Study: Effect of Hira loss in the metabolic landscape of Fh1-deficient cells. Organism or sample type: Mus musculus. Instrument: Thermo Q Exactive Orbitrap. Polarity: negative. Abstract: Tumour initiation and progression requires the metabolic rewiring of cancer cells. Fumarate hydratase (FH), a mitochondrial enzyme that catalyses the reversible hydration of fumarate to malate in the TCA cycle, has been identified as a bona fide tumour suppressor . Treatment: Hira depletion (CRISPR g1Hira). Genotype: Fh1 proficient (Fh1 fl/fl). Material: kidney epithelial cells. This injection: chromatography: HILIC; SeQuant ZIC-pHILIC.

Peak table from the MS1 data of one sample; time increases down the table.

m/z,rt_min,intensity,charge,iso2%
465.306,1.25,5.0e5,1,-
857.521,1.25,4.9e5,1,-
760.518,1.25,4.7e5,1,56
834.529,1.25,3.9e5,1,-
859.535,1.25,3.6e5,1,-
786.532,1.25,3.2e5,1,-
797.536,1.25,3.0e5,1,-
861.551,1.25,3.0e5,1,-
743.489,1.25,2.8e5,1,-
836.546,1.25,2.8e5,1,-
758.499,1.25,2.2e5,-,-
717.473,1.25,2.0e5,1,-
855.503,1.25,1.4e5,1,-
784.516,1.25,1.3e5,-,-
881.520,1.25,9.6e4,-,-
791.489,1.25,9.1e4,-,-
831.505,1.25,9.1e4,-,-
489.279,1.27,3.8e5,1,-
118.323,1.27,2.9e5,-,-
732.484,1.27,2.7e5,-,-
788.548,1.27,2.6e5,1,-
833.521,1.27,2.6e5,-,-
810.531,1.27,1.9e5,1,-
812.547,1.27,1.8e5,1,-
808.513,1.27,1.6e5,1,-
807.503,1.27,1.6e5,-,-
458.259,1.27,1.4e5,-,-
806.500,1.27,1.4e5,-,-
272.120,1.27,1.2e5,-,-
832.513,1.27,9.3e4,-,-
273.128,1.29,9.6e5,2,-
746.513,1.29,6.7e5,-,-
421.228,1.29,5.6e5,1,-
465.290,1.29,2.7e5,-,-
736.493,1.29,2.0e5,1,-
337.206,1.29,1.8e5,-,-
457.250,1.29,1.8e5,-,-
740.525,1.29,1.5e5,-,-
718.419,1.29,1.4e5,-,-
313.079,1.29,1.3e5,-,-
365.344,1.29,1.3e5,-,-
79.956,1.29,1.2e5,-,-
767.543,1.29,1.2e5,-,-
409.312,1.29,1.1e5,-,-
800.991,1.29,9.7e4,-,-
417.147,1.29,9.7e4,-,-
381.232,1.29,9.5e4,-,-
118.574,1.29,8.4e4,-,-
433.141,1.31,8.0e5,1,-
435.959,1.31,6.3e5,-,-
353.201,1.31,3.5e5,-,-
738.510,1.31,2.9e5,-,-
534.490,1.31,2.2e5,-,-
397.227,1.31,1.7e5,-,-
355.286,1.31,1.6e5,-,-
742.540,1.31,1.5e5,-,-
712.495,1.31,1.4e5,-,-
686.479,1.31,1.3e5,-,-
509.290,1.33,7.3e5,1,-
599.361,1.33,6.0e5,1,-
307.159,1.33,5.2e5,-,-
327.233,1.33,4.5e5,-,-
275.170,1.33,3.5e5,-,-
714.510,1.33,3.3e5,1,-
303.234,1.33,3.3e5,-,-
326.234,1.33,3.0e5,-,-
309.281,1.33,2.4e5,-,-
894.588,1.33,2.3e5,1,-
892.573,1.33,2.1e5,1,-
475.202,1.33,2.0e5,-,-
79.956,1.33,1.8e5,-,-
329.250,1.33,1.6e5,-,-
321.211,1.33,1.6e5,-,-
301.218,1.33,1.5e5,-,-
653.408,1.33,1.3e5,-,-
303.201,1.33,1.3e5,-,-
247.138,1.33,1.1e5,-,-
341.271,1.33,1.1e5,-,-
235.122,1.33,9.9e4,-,-
733.487,1.33,9.6e4,-,-
354.248,1.33,9.6e4,-,-
816.542,1.35,7.2e5,1,-
279.234,1.35,6.5e5,1,-
870.588,1.35,5.4e5,-,-
866.558,1.35,5.3e5,1,-
367.286,1.35,5.0e5,1,-
722.515,1.35,4.9e5,1,-
305.249,1.35,4.5e5,-,-
840.542,1.35,4.5e5,1,-
213.056,1.35,4.3e5,-,-
342.230,1.35,3.1e5,-,-
481.259,1.35,2.8e5,-,-
826.562,1.35,2.6e5,1,-
449.137,1.35,2.5e5,-,-
802.561,1.35,2.5e5,1,-
852.576,1.35,2.4e5,-,-
74.737,1.35,2.4e5,-,-
778.525,1.35,2.0e5,-,-
720.498,1.35,1.9e5,-,-
328.233,1.35,1.9e5,-,-
